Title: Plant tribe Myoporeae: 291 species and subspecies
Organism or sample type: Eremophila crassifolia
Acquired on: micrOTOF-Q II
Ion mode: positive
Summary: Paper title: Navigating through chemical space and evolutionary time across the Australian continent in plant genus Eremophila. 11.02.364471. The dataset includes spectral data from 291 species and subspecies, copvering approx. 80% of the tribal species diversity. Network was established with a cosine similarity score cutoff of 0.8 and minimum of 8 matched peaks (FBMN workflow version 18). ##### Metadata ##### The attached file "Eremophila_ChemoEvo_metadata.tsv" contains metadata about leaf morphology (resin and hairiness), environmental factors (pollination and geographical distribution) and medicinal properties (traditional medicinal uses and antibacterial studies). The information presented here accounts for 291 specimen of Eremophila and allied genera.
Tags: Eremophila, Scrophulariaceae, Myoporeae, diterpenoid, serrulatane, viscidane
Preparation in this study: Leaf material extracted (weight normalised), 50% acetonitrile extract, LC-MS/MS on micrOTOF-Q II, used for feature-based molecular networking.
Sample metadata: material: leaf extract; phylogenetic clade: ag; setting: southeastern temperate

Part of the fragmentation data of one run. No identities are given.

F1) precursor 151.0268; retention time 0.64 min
strong (>30%): 68.982 110.007
medium (5-30%): 66.018 68.014 69.982 70.978 82.012 86.992 96.989 100.026 111.010 128.018
weak (<5%): 79.058 83.015 87.996 88.987 112.007 129.018 146.029

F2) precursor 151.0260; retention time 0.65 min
strong (>30%): 68.981 110.009
medium (5-30%): 66.018 68.015 69.983 70.980 82.013 86.993 96.990 100.024 111.009 128.019
weak (<5%): 67.023 83.013 84.013 87.993 88.989 105.006 112.004 129.017 130.014

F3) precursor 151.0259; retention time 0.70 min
strong (>30%): 68.982 110.009
medium (5-30%): 66.019 69.982 70.979 82.013 86.992 96.988 111.010 112.007 128.020
weak (<5%): 67.019 68.015 83.016 84.015 87.994 88.992 98.986 100.026 105.006 129.021 130.017

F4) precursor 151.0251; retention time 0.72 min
strong (>30%): 68.982 110.009
medium (5-30%): 66.019 69.982 70.980 82.013 86.992 96.989 111.008 128.020 130.018
weak (<5%): 67.020 68.015 83.015 84.011 87.993 88.991 100.024 112.005

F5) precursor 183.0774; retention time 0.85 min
strong (>30%): 69.034 83.049
medium (5-30%): 61.028 70.037 71.049 73.028 85.028 86.033 87.045 91.051

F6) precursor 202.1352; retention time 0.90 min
strong (>30%): 84.081 156.138
medium (5-30%): 71.048 73.064 82.068 85.085 130.089 138.128 184.133
weak (<5%): 55.058 68.051 69.070 81.074 93.033 110.091 139.143 157.138 158.079 166.126

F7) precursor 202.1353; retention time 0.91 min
strong (>30%): 84.080 156.138
medium (5-30%): 73.064 130.088 138.131 184.133
weak (<5%): 69.067 82.066 85.085 110.097 131.091 157.143

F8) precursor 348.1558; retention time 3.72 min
strong (>30%): 177.091 195.101
medium (5-30%): 79.057 85.066 95.049 97.027 131.085 139.111 149.097 159.081 165.091 185.096 196.111 207.095 213.093 231.103 237.111 253.100 253.139 259.089 277.109 280.108

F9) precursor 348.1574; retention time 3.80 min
strong (>30%): 85.064 177.090 195.101
medium (5-30%): 121.065 121.099 131.084 133.098 147.084 149.096 159.081 161.092 165.084 178.093 193.091 196.106 201.093 219.105 220.098 237.112 253.107 259.098 277.113

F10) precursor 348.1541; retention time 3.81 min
strong (>30%): 159.082 177.092 195.102
medium (5-30%): 85.066 95.043 131.084 133.099 137.027 147.075 149.097 161.096 165.091 178.095 185.107 189.092 193.090 196.106 231.100 237.113 241.081 259.092 277.113

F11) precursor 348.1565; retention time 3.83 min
strong (>30%): 85.064 177.093 195.102
medium (5-30%): 81.069 97.028 109.059 131.085 133.067 133.101 149.096 159.084 165.071 167.083 179.071 196.105 211.105 213.092 237.110 241.085 253.113 259.093 277.116

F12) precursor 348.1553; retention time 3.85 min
strong (>30%): 177.090 195.101
medium (5-30%): 85.066 95.053 121.106 125.057 131.088 133.103 147.083 149.095 159.079 185.124 196.107 219.103 231.106 237.111 249.115 253.102 254.104 259.092 259.126 277.104
